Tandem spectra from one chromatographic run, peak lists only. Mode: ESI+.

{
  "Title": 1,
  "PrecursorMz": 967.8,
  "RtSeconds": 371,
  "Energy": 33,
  "peak_list": [[405.3,3],[521.6,7],[522.6,2],[525.6,3],[683.7,100],[684.6,30],[687.7,38],[688.7,11],[805.7,7],[806.9,4]]
}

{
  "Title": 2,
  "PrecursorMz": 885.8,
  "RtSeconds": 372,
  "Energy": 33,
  "peak_list": [[283.1,3],[547.5,46],[548.5,12],[575.6,2],[579.6,3],[605.4,3],[607.4,100],[608.5,22],[857.8,15],[858.9,7]]
}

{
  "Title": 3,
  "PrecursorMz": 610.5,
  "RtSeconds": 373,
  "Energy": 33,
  "peak_list": [[261.4,4],[262.4,4],[263.3,5],[313.4,100],[314.4,17],[331.2,3],[335.4,15],[336.4,17],[337.4,59],[355.1,11],[356.3,2],[574.0,6],[574.8,32],[575.8,62],[591.8,9],[592.5,54],[593.6,24]]
}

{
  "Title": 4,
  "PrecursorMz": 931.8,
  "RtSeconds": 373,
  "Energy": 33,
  "peak_list": [[491.5,8],[519.5,3],[653.6,100],[654.5,28],[681.6,40],[682.6,13],[769.7,8],[770.7,3]]
}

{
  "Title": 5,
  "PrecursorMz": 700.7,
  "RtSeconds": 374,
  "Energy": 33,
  "peak_list": [[357.4,7],[429.4,15],[430.6,2],[681.4,6],[683.5,100]]
}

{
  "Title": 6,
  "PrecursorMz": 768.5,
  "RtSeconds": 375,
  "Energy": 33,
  "peak_list": [[311.3,4],[335.4,6],[337.4,5],[463.5,10],[469.6,3],[491.6,4],[495.5,3],[497.6,2],[519.5,3],[523.6,3],[571.6,29],[589.8,100],[731.5,3],[733.6,8]]
}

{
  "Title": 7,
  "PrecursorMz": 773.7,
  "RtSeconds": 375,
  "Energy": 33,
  "peak_list": [[493.5,100],[494.6,26],[495.5,70],[496.5,18],[519.5,92],[520.6,21],[521.6,42],[522.6,9]]
}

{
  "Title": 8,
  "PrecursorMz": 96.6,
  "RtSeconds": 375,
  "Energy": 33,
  "peak_list": [[95.9,100],[97.0,54]]
}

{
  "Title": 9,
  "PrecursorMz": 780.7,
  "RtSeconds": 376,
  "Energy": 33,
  "peak_list": [[307.2,15],[453.6,17],[479.4,39],[481.1,20],[483.7,39],[498.8,11],[500.6,70],[502.7,62],[503.5,20],[507.6,52],[508.7,13],[509.7,65],[516.8,10],[518.3,43],[519.4,18],[520.5,31],[535.6,22],[540.8,12],[550.6,10],[559.8,11],[577.4,18],[591.9,43],[598.0,30],[617.6,18],[621.6,10],[663.9,12],[667.0,10],[683.8,11],[725.8,13],[727.9,12],[732.0,11],[743.4,16],[744.8,18],[745.8,100],[760.9,19],[762.5,54]]
}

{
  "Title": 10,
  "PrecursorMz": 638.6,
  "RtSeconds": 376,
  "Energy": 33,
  "peak_list": [[245.4,2],[263.4,5],[280.4,2],[337.4,56],[339.5,5],[341.4,100],[359.2,4],[503.1,7],[585.2,2],[602.2,5],[603.1,19],[603.8,56],[620.0,9],[620.8,69],[621.7,14]]
}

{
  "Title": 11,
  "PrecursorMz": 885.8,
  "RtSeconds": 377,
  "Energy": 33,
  "peak_list": [[283.2,3],[547.5,58],[548.5,16],[575.5,3],[579.5,5],[605.3,2],[606.9,18],[607.5,100],[608.4,27],[857.8,19],[858.8,7]]
}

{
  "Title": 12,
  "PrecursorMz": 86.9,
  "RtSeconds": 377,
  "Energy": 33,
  "peak_list": [[85.8,5],[86.9,100]]
}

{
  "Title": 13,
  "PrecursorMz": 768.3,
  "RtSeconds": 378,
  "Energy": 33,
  "peak_list": [[311.4,12],[335.4,9],[491.5,3],[571.5,31],[577.7,5],[578.8,7],[589.7,100],[733.5,6],[748.7,4],[749.6,3]]
}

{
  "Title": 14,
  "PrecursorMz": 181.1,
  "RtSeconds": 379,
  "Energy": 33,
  "peak_list": [[132.1,7],[133.1,69],[134.0,100],[135.1,21],[147.9,6],[149.0,57],[160.9,3],[161.9,8],[163.0,72],[164.0,8],[165.9,2],[166.9,3]]
}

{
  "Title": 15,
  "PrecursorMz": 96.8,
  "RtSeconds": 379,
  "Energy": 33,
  "peak_list": [[69.0,1],[96.9,100]]
}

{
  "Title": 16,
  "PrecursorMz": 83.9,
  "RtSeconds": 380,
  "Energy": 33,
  "peak_list": [[82.9,2],[83.9,100]]
}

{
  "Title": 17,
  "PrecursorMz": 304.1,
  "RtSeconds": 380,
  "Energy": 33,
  "peak_list": [[111.0,2],[199.2,17],[270.9,2],[272.0,3],[285.4,3],[286.0,4],[286.8,100]]
}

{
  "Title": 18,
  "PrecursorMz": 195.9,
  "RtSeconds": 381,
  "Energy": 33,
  "peak_list": [[163.0,7],[163.9,100],[177.1,3],[178.0,2],[181.6,4]]
}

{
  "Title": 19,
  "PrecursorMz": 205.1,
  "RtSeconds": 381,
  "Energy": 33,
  "peak_list": [[148.9,9],[159.0,2],[169.0,8],[170.1,26],[173.0,3],[186.1,56],[187.1,100],[188.1,4]]
}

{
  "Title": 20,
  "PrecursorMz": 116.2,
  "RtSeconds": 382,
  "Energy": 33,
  "peak_list": [[69.9,2],[84.0,100],[96.8,7],[116.0,83]]
}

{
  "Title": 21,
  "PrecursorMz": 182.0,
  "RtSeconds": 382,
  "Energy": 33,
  "peak_list": [[133.1,32],[134.1,64],[135.0,28],[136.1,3],[149.2,26],[149.9,100],[163.0,9],[163.9,6],[165.1,3],[167.8,31]]
}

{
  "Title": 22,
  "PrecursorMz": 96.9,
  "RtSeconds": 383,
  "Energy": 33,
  "peak_list": [[95.9,62],[97.0,100]]
}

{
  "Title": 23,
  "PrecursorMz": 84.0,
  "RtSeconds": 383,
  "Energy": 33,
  "peak_list": [[83.8,100]]
}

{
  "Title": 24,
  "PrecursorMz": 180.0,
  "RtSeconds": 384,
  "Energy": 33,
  "peak_list": [[132.0,25],[133.1,78],[134.0,44],[135.0,9],[147.0,4],[147.9,18],[151.0,6],[152.1,3],[161.1,8],[162.1,14],[163.1,100],[166.0,4],[180.1,2]]
}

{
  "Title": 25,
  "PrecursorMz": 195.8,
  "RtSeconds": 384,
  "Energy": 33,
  "peak_list": [[163.8,100],[181.9,4]]
}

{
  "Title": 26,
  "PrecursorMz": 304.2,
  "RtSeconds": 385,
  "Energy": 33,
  "peak_list": [[111.0,2],[199.2,20],[286.2,18],[286.9,100]]
}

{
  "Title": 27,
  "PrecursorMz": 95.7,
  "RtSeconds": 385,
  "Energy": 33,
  "peak_list": [[94.9,82],[96.0,100]]
}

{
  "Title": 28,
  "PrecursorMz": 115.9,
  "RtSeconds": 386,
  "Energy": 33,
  "peak_list": [[83.9,100],[96.8,5],[116.0,90]]
}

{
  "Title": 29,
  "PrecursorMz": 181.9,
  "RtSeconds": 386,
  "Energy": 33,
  "peak_list": [[133.0,45],[134.0,100],[135.0,41],[136.0,5],[149.1,14],[150.0,37],[162.0,3],[163.1,10],[164.0,6],[165.0,3],[167.8,10]]
}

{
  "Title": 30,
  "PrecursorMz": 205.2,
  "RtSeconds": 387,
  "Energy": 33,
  "peak_list": [[149.1,8],[159.1,4],[169.1,12],[169.9,21],[172.8,3],[173.9,3],[186.1,54],[187.1,100],[188.0,6]]
}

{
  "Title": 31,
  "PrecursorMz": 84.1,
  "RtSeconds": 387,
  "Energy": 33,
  "peak_list": [[83.8,100]]
}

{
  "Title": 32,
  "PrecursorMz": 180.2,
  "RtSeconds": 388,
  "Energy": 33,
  "peak_list": [[132.2,13],[133.1,100],[134.0,97],[135.0,27],[136.0,4],[148.0,5],[151.0,3],[161.1,8],[162.2,17],[163.1,76],[180.0,3]]
}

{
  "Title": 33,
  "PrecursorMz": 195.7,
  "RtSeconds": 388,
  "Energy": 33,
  "peak_list": [[163.0,6],[163.9,100],[178.1,2],[181.9,3]]
}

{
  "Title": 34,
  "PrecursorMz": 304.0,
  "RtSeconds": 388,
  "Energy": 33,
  "peak_list": [[111.1,2],[199.1,19],[271.0,2],[271.9,3],[285.4,3],[286.8,100]]
}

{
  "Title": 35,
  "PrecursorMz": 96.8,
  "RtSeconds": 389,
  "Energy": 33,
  "peak_list": [[68.9,1],[96.9,100]]
}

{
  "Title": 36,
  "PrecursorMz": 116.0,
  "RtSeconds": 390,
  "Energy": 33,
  "peak_list": [[83.8,100],[86.8,2],[96.9,5],[115.9,91]]
}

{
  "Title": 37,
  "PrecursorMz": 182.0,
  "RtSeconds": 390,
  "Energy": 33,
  "peak_list": [[133.0,46],[134.0,100],[135.0,35],[136.0,5],[149.0,7],[150.0,25],[162.0,4],[163.1,8],[164.1,6],[165.1,3],[167.9,5]]
}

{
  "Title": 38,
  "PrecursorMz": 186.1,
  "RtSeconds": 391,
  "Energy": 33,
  "peak_list": [[95.0,3],[101.9,2],[109.9,24],[110.9,4],[123.0,4],[138.1,3],[139.0,8],[140.0,3],[143.0,2],[149.2,5],[150.1,7],[150.9,6],[153.0,9],[153.9,100],[157.0,9],[158.0,4],[167.0,56],[168.1,54],[169.1,58],[170.1,8],[171.2,2],[171.9,15]]
}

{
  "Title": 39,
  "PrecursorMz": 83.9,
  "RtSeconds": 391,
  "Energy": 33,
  "peak_list": [[83.9,100]]
}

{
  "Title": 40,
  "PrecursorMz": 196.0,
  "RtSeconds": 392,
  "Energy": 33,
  "peak_list": [[163.8,100],[181.8,4]]
}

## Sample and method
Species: Nicotiana tabacum
Method: LC-MS positive ion mode, Thermo LTQ
Strain: White Burley
Material: leaf
Data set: M-CMV infected Nicotiana tabacum
Accession: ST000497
